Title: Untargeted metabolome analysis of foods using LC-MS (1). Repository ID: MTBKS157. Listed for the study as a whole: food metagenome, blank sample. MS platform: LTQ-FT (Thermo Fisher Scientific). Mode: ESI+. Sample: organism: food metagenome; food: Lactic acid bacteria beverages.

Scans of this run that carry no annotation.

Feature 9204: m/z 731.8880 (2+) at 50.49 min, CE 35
- dominant [50-100%]: 1161.520, 1047.552, 934.536
- major [15-50%]: 1021.729, 895.494, 855.563, 835.424, 672.225, 628.414, 616.528, 568.263, 398.112, 388.469, 302.310
- minor [4-15%]: 1094.799, 1023.514, 917.607, 719.606, 714.583, 709.948, 680.734, 648.210, 594.458, 576.424, 529.360, 445.265, 416.337, 382.096

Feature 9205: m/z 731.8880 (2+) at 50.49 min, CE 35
- dominant [50-100%]: 1161.572, 1047.537
- major [15-50%]: 1162.646, 1048.690, 1023.562, 934.467, 895.466, 835.400, 628.337, 529.221, 416.364, 302.258
- minor [4-15%]: 1024.738, 935.258, 896.487, 836.587, 714.683, 713.907, 673.395, 629.364, 616.553, 568.304, 440.198, 399.234, 398.365
- trace [0-4%]: 935.861, 917.585, 395.017

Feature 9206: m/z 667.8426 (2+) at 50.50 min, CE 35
- dominant [50-100%]: 995.375, 341.185
- major [15-50%]: 1014.529, 996.387, 994.482, 848.380, 847.228, 719.389, 718.387, 717.306, 716.237, 699.409, 698.351, 620.354, 619.367, 488.376, 342.089
- minor [4-15%]: 1092.340, 1013.511, 967.298, 849.476, 787.589, 771.504, 618.603, 617.395, 508.273, 489.370, 323.328

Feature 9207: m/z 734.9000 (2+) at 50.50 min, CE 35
- dominant [50-100%]: 652.606
- major [15-50%]: 979.706, 978.655, 806.435, 663.515, 491.310
- minor [4-15%]: 1205.802, 1204.636, 807.442, 707.534, 706.554, 664.573, 638.467, 603.152
- trace [0-4%]: 1200.783, 653.640, 570.268, 326.099, 265.241

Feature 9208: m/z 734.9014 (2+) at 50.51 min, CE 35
- dominant [50-100%]: 978.578, 652.564
- major [15-50%]: 806.446, 706.605, 663.524, 491.341
- minor [4-15%]: 1205.818, 1204.716, 1199.503, 979.804, 717.433, 707.640, 664.619, 638.397, 616.868, 602.881, 570.478, 326.112
- trace [0-4%]: 807.460, 579.466, 542.366

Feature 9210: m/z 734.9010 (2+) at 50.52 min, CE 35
- dominant [50-100%]: 978.629, 652.604
- major [15-50%]: 979.674, 663.366, 491.320
- minor [4-15%]: 1205.711, 1204.738, 807.405, 806.437, 707.504, 706.445, 664.617, 653.490, 643.556, 638.558, 617.110, 603.522, 602.860, 570.341, 492.360, 326.246

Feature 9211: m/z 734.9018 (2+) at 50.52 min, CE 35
- dominant [50-100%]: 978.699, 652.487
- major [15-50%]: 806.464, 707.604, 706.489, 663.433, 491.388
- minor [4-15%]: 1204.913, 1199.321, 979.719, 831.807, 807.565, 716.886, 664.391, 654.350, 653.482, 644.125, 638.960, 638.351, 603.105, 570.355, 564.602, 471.466, 326.099
- trace [0-4%]: 1205.997, 910.784, 616.844, 531.027

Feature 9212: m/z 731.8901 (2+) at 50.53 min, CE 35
- dominant [50-100%]: 1161.584, 1047.524, 934.461, 835.448, 628.229
- major [15-50%]: 1162.681, 1048.492, 1023.615, 895.345, 836.436, 529.161, 416.282, 302.177
- minor [4-15%]: 1144.578, 1024.622, 935.596, 917.219, 896.615, 834.083, 714.801, 630.037, 629.305, 569.211, 568.350, 440.101, 399.321, 398.245
- trace [0-4%]: 1021.828

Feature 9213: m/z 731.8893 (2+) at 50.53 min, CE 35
- dominant [50-100%]: 1161.532, 1047.497, 835.503
- major [15-50%]: 1023.563, 934.523, 895.393, 672.528, 628.392, 616.068, 416.195, 302.130
- minor [4-15%]: 1094.940, 855.073, 838.354, 673.593, 641.920, 633.829, 633.090, 624.870, 568.208, 559.568, 529.263, 440.075, 398.293, 277.003
- trace [0-4%]: 797.931, 716.375, 666.831

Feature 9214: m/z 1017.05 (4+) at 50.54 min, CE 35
- dominant [50-100%]: 1997.806, 1933.130, 1887.406
- major [15-50%]: 1999.298, 1992.473, 1987.072, 1983.280, 1981.339, 1964.677, 1953.165, 1923.531, 1915.948, 1871.931
- minor [4-15%]: 1997.147, 1990.912, 1978.610, 1976.310, 1970.640, 1960.952, 1956.011, 1949.617, 1942.656, 1925.056, 1914.152, 1867.884, 1409.467, 1153.983, 981.365

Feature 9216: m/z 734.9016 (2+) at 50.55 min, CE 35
- dominant [50-100%]: 978.629, 652.479
- major [15-50%]: 806.415, 706.536, 663.388, 491.419
- minor [4-15%]: 1204.754, 979.787, 717.384, 707.528, 664.697, 638.421, 616.909, 603.027, 596.073, 570.322, 465.109, 326.116
- trace [0-4%]: 1205.796, 1199.509, 564.420, 542.302

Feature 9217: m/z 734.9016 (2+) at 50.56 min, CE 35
- dominant [50-100%]: 652.634
- major [15-50%]: 979.639, 978.587, 806.415, 706.461, 663.434, 491.331
- minor [4-15%]: 1204.773, 807.451, 707.647, 664.486, 653.649, 638.899, 616.882, 603.020, 570.267, 492.360, 326.132
- trace [0-4%]: 1205.767, 717.198, 690.654, 617.490

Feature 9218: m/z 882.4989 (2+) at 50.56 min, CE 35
- dominant [50-100%]: 1039.635, 725.462
- major [15-50%]: 707.472
- minor [4-15%]: 1138.512, 817.022, 626.499
- trace [0-4%]: 1307.847, 908.553, 708.487

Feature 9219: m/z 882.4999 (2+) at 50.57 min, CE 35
- dominant [50-100%]: 1039.653, 725.335
- major [15-50%]: 707.394
- minor [4-15%]: 1084.877, 958.961, 908.948, 896.928, 855.237, 835.978, 817.018
- trace [0-4%]: 1352.350, 1237.606, 1143.867, 526.930

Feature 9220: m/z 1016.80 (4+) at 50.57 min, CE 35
- dominant [50-100%]: 1986.814
- major [15-50%]: 1980.681
- minor [4-15%]: 1998.833, 1996.788, 1994.570, 1991.002, 1958.163, 1899.808, 1884.367
- trace [0-4%]: 1992.242, 1983.594, 1945.921, 1933.422, 1932.333

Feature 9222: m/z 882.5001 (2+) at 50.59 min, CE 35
- dominant [50-100%]: 1039.612, 725.438
- major [15-50%]: 707.419
- minor [4-15%]: 1307.683, 1289.869, 1138.711, 1040.685, 817.257
- trace [0-4%]: 1237.644, 1081.766

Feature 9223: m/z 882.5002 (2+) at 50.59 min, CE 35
- dominant [50-100%]: 1710.129, 1039.578, 725.445
- major [15-50%]: 807.995, 707.428
- minor [4-15%]: 1716.974, 1212.449, 1138.793, 1062.594, 1040.229, 816.948, 689.458, 626.400, 464.119
- trace [0-4%]: 1289.866, 1179.656, 1165.661, 1026.484, 454.008

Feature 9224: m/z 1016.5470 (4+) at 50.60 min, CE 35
- dominant [50-100%]: 1950.094
- major [15-50%]: 1979.953, 1961.941, 1934.181, 1933.439
- minor [4-15%]: 1994.120, 1992.614, 1975.143, 1943.941, 1938.580, 1937.007, 1935.508, 1919.175, 1872.924, 1870.308, 1862.057, 1857.292
- trace [0-4%]: 1978.910, 1923.444, 1841.724

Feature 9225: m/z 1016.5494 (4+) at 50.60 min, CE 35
- dominant [50-100%]: 1960.202, 1938.260
- major [15-50%]: 1999.469, 1996.196, 1993.713, 1983.696, 1981.491, 1972.619, 1965.287, 1963.369, 1946.626, 1942.805, 1791.250
- minor [4-15%]: 1994.766, 1989.619, 1987.279, 1985.923, 1980.345, 1971.934, 1970.574, 1953.819, 1950.734, 1945.452, 1876.324, 1503.725, 1057.488, 988.089, 979.467

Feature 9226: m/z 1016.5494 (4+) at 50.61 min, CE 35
- dominant [50-100%]: 1949.033, 1941.927
- major [15-50%]: 1992.829, 1974.045, 1959.495, 1944.292, 1910.076, 1869.215
- minor [4-15%]: 1999.276, 1996.944, 1994.826, 1988.748, 1982.811, 1981.958, 1980.525, 1979.433, 1966.804, 1964.747, 1961.667, 1950.244, 1948.261, 1946.096, 1935.066, 1931.742, 1899.640, 1835.207, 1766.254, 988.092

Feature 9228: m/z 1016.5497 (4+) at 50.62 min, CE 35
- dominant [50-100%]: 1985.949
- major [15-50%]: 1998.907, 1994.511, 1992.213, 1989.713, 1961.051, 1956.318, 1946.362
- minor [4-15%]: 1999.674, 1997.917, 1996.065, 1982.878, 1975.337, 1970.637, 1969.114, 1964.383, 1957.505, 1947.191, 1940.011, 1938.320, 1935.011, 1882.614, 1768.864
- trace [0-4%]: 1990.798, 1909.006, 1868.628, 1843.931, 979.440

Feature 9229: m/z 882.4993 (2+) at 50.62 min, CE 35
- dominant [50-100%]: 1039.544
- major [15-50%]: 725.545, 707.449
- minor [4-15%]: 1763.220, 1760.136, 1754.531, 1701.062, 1139.001, 1040.294, 982.846, 875.269, 874.529, 868.674, 864.428, 863.362, 824.132, 817.056, 767.557, 726.231
- trace [0-4%]: 1307.716, 1237.921, 1047.365, 908.485, 801.243, 785.126, 783.511, 781.721, 737.767

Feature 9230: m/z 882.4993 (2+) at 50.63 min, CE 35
- dominant [50-100%]: 1039.591, 725.430
- major [15-50%]: 707.479
- minor [4-15%]: 1307.721, 1138.586, 816.895, 708.553
- trace [0-4%]: 1237.641, 807.939

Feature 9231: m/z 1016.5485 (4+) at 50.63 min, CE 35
- dominant [50-100%]: 1989.002, 1978.354, 1964.685, 1868.587
- major [15-50%]: 1999.914, 1995.296, 1992.161, 1991.289, 1985.955, 1975.515, 1973.456, 1961.992, 1957.532, 1949.868, 1930.307, 1901.473, 1898.000, 1874.278, 1864.425, 1854.355, 979.516
- minor [4-15%]: 1993.030, 1972.146, 1955.805, 1954.843, 1934.125, 1726.144, 1504.195

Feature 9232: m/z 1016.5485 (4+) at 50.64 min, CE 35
- dominant [50-100%]: 1993.710, 1964.581, 1890.569
- major [15-50%]: 1997.450, 1992.068, 1984.343, 1968.818, 1967.277, 1963.027, 1925.526
- minor [4-15%]: 1995.393, 1994.680, 1992.765, 1983.356, 1980.142, 1978.553, 1976.992, 1970.628, 1961.317, 1959.492, 1937.420, 1927.277, 1920.690, 1917.449, 1908.161, 1875.528, 1841.797, 1838.591

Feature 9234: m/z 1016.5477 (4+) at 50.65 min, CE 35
- dominant [50-100%]: 1948.404, 1921.814, 979.458
- major [15-50%]: 1997.755, 1975.127, 1972.645, 1963.251, 1961.011, 1960.233, 1959.095, 1958.366, 1913.993, 1057.553, 1032.651, 988.285, 970.052
- minor [4-15%]: 1999.441, 1986.351, 1985.092, 1982.798, 1973.656, 1972.042, 1970.358, 1962.171, 1940.724, 1911.862, 1832.463, 997.334

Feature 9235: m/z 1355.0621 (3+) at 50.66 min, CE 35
- dominant [50-100%]: 1969.097, 1953.030
- major [15-50%]: 1979.979, 1944.447, 1942.121
- minor [4-15%]: 1999.571, 1997.966, 1993.571, 1985.224, 1977.282, 1974.955, 1961.843, 1936.975, 1934.815, 1933.130, 1927.173, 1923.293, 1891.680
- trace [0-4%]: 1983.207, 1964.003, 1910.110

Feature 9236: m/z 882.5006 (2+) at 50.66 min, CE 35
- dominant [50-100%]: 1040.629, 1039.642, 725.416, 707.458
- major [15-50%]: 726.434, 708.446
- minor [4-15%]: 1308.737, 1139.781, 1138.683, 1041.688, 817.325, 808.347, 626.529
- trace [0-4%]: 1307.894, 709.482

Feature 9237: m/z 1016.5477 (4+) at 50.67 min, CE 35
- dominant [50-100%]: 1955.285, 979.550
- major [15-50%]: 1996.607, 1990.513, 1985.818, 1978.222, 988.306, 970.134
- minor [4-15%]: 1989.289, 1972.611, 1971.077, 1965.615, 1961.464, 1951.698, 1937.244, 1920.987, 1912.842, 1909.198, 1874.474, 1852.469, 1801.070, 1504.359, 1154.671, 1057.735, 1003.784, 1003.040, 975.041, 762.268

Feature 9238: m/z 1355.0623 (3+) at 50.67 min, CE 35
- dominant [50-100%]: 1996.257
- major [15-50%]: 1968.240, 1965.338, 1954.543, 1933.845, 1803.650
- minor [4-15%]: 1993.519, 1988.226, 1983.873, 1982.766, 1981.726, 1980.482, 1976.933, 1975.150, 1959.547, 1940.672, 1912.676, 1885.692, 1860.453, 1856.427, 1845.509
- trace [0-4%]: 1999.030, 1995.377, 1991.375, 1976.120, 1925.311, 1923.001, 1828.643

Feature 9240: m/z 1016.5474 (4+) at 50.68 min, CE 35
- dominant [50-100%]: 1999.224, 1932.898
- major [15-50%]: 1999.985, 1971.256, 1969.275, 1951.578, 1928.119, 979.752
- minor [4-15%]: 1998.508, 1994.058, 1980.680, 1978.670, 1955.593, 1944.114, 1941.070, 1926.805, 1917.159, 1902.392, 1875.520, 1868.194, 1846.876, 1504.024, 1410.132, 1003.585, 988.383, 970.424, 958.802, 950.370

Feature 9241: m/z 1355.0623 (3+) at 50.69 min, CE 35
- dominant [50-100%]: 1996.411, 1964.487
- major [15-50%]: 1992.767, 1989.075, 1981.425, 1948.013, 1946.335, 1931.184, 1927.351, 1844.040, 1503.780
- minor [4-15%]: 1994.012, 1990.255, 1982.467, 1979.207, 1976.630, 1971.559, 1962.864, 1957.197, 1952.264, 1951.162, 1905.117, 1898.599, 1786.188, 1746.041, 1340.148, 1305.855, 1057.539

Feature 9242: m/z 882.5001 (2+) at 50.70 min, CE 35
- dominant [50-100%]: 1039.626, 725.403
- major [15-50%]: 1040.665, 707.461
- minor [4-15%]: 1307.662, 1138.585, 817.128, 808.241, 726.437, 708.519, 626.468
- trace [0-4%]: 1139.562

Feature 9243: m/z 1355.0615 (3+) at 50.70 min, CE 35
- dominant [50-100%]: 1994.719, 1963.901, 1943.740
- major [15-50%]: 1992.413, 1984.659, 1970.980, 1956.243, 1955.205, 1892.978, 1870.939, 1504.127
- minor [4-15%]: 1998.735, 1996.495, 1990.913, 1988.602, 1982.184, 1980.318, 1979.049, 1978.315, 1973.091, 1958.978, 1951.167, 1949.333, 1850.582, 1777.453, 1515.168, 1495.267, 1057.619

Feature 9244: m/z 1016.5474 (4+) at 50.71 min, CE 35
- dominant [50-100%]: 1968.467, 1952.258, 1944.343, 1933.902
- major [15-50%]: 1998.232, 1992.539, 1990.520, 1989.729, 1983.418, 1981.722, 1977.363, 1956.033, 1948.490, 1932.088, 1923.342, 1921.588, 1856.912
- minor [4-15%]: 1999.921, 1999.017, 1988.451, 1979.506, 1969.850, 1966.138, 1910.260, 1861.405, 1851.341, 1699.733, 963.150

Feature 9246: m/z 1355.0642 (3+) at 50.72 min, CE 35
- dominant [50-100%]: 1984.537, 1971.763
- major [15-50%]: 1986.659, 1975.117, 1973.897, 1941.597, 1939.321, 1920.422
- minor [4-15%]: 1997.934, 1995.403, 1992.787, 1987.855, 1981.340, 1979.617, 1961.525, 1959.592, 1948.319, 1922.197, 1921.103, 1886.927, 1885.849, 1882.104, 1807.639
- trace [0-4%]: 1991.462, 1976.491, 1957.828, 1936.609, 1869.861

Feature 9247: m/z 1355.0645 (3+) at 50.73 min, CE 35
- dominant [50-100%]: 1985.260, 1968.451
- major [15-50%]: 1998.008, 1996.855, 1995.781, 1995.073, 1992.956, 1962.656, 1954.784, 1943.837, 1940.008, 1910.598, 1904.019, 1891.294, 1864.743, 1825.085
- minor [4-15%]: 1999.674, 1982.727, 1980.841, 1975.093, 1956.101, 1946.851, 1939.149, 1932.532, 1924.896, 1918.644, 1881.099, 1837.620

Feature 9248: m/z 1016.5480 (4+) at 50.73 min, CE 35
- dominant [50-100%]: 1999.607, 1980.866, 1967.201
- major [15-50%]: 1992.010, 1986.562, 1974.605, 1966.230, 1919.564, 979.713
- minor [4-15%]: 1998.754, 1997.622, 1987.421, 1963.291, 1961.620, 1957.952, 1953.757, 1948.762, 1943.185, 1934.907, 1933.430, 1854.716, 1197.626, 1057.485, 1003.998, 1003.185, 988.364, 970.399, 954.718

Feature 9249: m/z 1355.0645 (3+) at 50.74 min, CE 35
- dominant [50-100%]: 1977.285
- major [15-50%]: 1997.978, 1990.515, 1983.726, 1982.547, 1973.372, 1936.190, 1935.489, 1932.571, 1922.798, 1912.089
- minor [4-15%]: 1994.990, 1993.010, 1974.541, 1969.649, 1956.010, 1952.100, 1941.271, 1933.623, 1924.077, 1903.749, 1897.693, 1891.035, 1888.481, 1874.155, 1803.895, 1701.299, 1272.560

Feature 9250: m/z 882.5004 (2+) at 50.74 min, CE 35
- dominant [50-100%]: 1039.610, 725.398
- major [15-50%]: 1040.726, 726.525, 708.437, 707.471
- minor [4-15%]: 1307.599, 1138.711, 817.086, 626.369
- trace [0-4%]: 1308.801, 808.034, 608.343, 457.309

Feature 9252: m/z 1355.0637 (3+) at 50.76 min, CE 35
- dominant [50-100%]: 1991.918, 1978.167, 1933.185
- major [15-50%]: 1997.992, 1989.700, 1985.839, 1976.623, 1976.011, 1963.218, 1962.241, 1957.667, 1954.565, 1929.481, 1896.040, 1826.313
- minor [4-15%]: 1996.685, 1992.781, 1981.190, 1951.070, 1950.285, 1919.734, 1913.403, 1901.347, 1853.999, 1843.742, 1513.874, 1326.057, 1282.546

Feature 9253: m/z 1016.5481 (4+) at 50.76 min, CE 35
- dominant [50-100%]: 1996.652, 1991.246, 1982.691, 1981.054, 1976.928
- major [15-50%]: 1999.721, 1998.405, 1981.704, 1972.816, 1968.239, 1966.186, 1963.955, 1957.705, 1948.911, 1943.183, 1911.952, 1903.586, 1849.599
- minor [4-15%]: 1997.334, 1994.160, 1992.246, 1988.460, 1987.004, 1985.014, 1967.153, 1949.840, 1942.120, 1920.755

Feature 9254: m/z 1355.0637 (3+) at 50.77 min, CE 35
- dominant [50-100%]: 1990.591, 1985.949, 1504.186
- major [15-50%]: 1999.558, 1996.715, 1987.955, 1982.357, 1977.189, 1938.325, 1887.982, 1786.327, 1504.963, 1495.645, 1339.761, 1311.707, 1057.559, 988.515
- minor [4-15%]: 1993.050, 1976.111, 1961.764, 1955.511, 1946.089, 1675.484, 1454.677, 1338.698, 1228.760, 1058.685, 1035.234

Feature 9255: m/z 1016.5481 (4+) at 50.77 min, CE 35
- dominant [50-100%]: 1989.576, 1972.909, 979.809
- major [15-50%]: 1980.961, 1924.852, 1862.988, 1855.084, 988.540
- minor [4-15%]: 1999.217, 1997.479, 1988.195, 1987.061, 1985.536, 1978.039, 1971.099, 1949.687, 1941.116, 1922.134, 1894.365, 1893.447, 1839.045, 1504.968, 1307.334, 1306.391, 1057.772, 1003.391, 970.614, 969.964

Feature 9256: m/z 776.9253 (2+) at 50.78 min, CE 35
- dominant [50-100%]: 1078.769, 1057.401, 702.523, 496.373
- major [15-50%]: 1156.632, 1058.045, 740.502, 629.448, 475.188
- minor [4-15%]: 1371.851, 1321.380, 1304.765, 1200.827, 927.629, 908.620, 759.397, 749.450, 707.724, 611.538, 583.492, 564.709, 495.067, 395.513, 352.597, 281.764, 249.261

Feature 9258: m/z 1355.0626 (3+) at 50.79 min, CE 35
- dominant [50-100%]: 1925.620, 1922.460, 1891.331
- major [15-50%]: 1997.691, 1996.638, 1980.306, 1972.801, 1967.675, 1954.639, 1924.835
- minor [4-15%]: 1995.383, 1992.043, 1983.758, 1982.798, 1978.527, 1959.637, 1957.225, 1946.954, 1942.556, 1929.158, 1927.309, 1914.137, 1820.257, 1795.029, 1503.946, 1494.996, 1441.917, 1383.667

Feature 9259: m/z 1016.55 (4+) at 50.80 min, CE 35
- dominant [50-100%]: 1999.496
- major [15-50%]: 1998.661, 1988.768, 1959.784, 1952.473, 1950.252, 1928.510, 1888.655, 1857.871
- minor [4-15%]: 1996.979, 1994.999, 1986.870, 1985.142, 1982.295, 1978.028, 1975.980, 1973.830, 1972.267, 1957.625, 1953.094, 1951.162, 1947.635, 1934.879, 1926.129, 1921.003, 1920.385, 1916.001, 1871.917

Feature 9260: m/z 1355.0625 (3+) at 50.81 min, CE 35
- dominant [50-100%]: 1504.490
- major [15-50%]: 1996.780, 1993.507, 1981.923, 1976.010, 1975.290, 1974.577, 1972.117, 1963.376, 1903.721, 1795.496, 1503.803, 1495.855, 1495.013, 1455.039, 1339.710, 1311.680, 1305.706, 1058.588, 1057.542, 1035.753, 988.218
- minor [4-15%]: 1994.607, 1988.843, 1731.576, 1312.725, 1228.841, 988.951

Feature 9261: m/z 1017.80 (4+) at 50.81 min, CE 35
- dominant [50-100%]: 1990.764
- major [15-50%]: 1987.108, 1979.761, 1964.794, 1941.136, 988.749, 979.878
- minor [4-15%]: 1997.107, 1992.640, 1983.144, 1975.553, 1972.555, 1971.545, 1946.161, 1935.968, 1916.168, 1909.118, 1807.836, 1505.283, 1504.406, 1155.267, 1058.641, 1057.970, 1003.628, 1002.965, 997.505, 970.985, 970.193

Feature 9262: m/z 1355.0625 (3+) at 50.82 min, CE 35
- dominant [50-100%]: 1993.553, 1987.649, 1979.817, 1979.109, 1976.338, 1927.935
- major [15-50%]: 1997.774, 1991.070, 1981.371, 1973.940, 1967.955, 1949.855, 1941.681, 1932.141, 1922.239, 1917.229, 1885.496, 1879.434, 1868.173, 1384.003
- minor [4-15%]: 1999.616, 1988.822, 1920.487, 1903.288, 1790.641, 1756.771, 1753.485, 1474.612

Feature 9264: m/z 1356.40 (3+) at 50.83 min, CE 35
- dominant [50-100%]: 1987.572, 1973.006, 1943.154, 1937.350, 1927.805, 1923.182, 1908.093, 1897.129
- major [15-50%]: 1998.036, 1990.086, 1989.006, 1979.838, 1953.359, 1930.648, 1924.201, 1787.289, 1505.082, 1504.313, 1339.811, 1228.764
- minor [4-15%]: 1998.791, 1992.338, 1971.835, 1858.349, 1338.722, 1311.875, 1058.597, 988.730
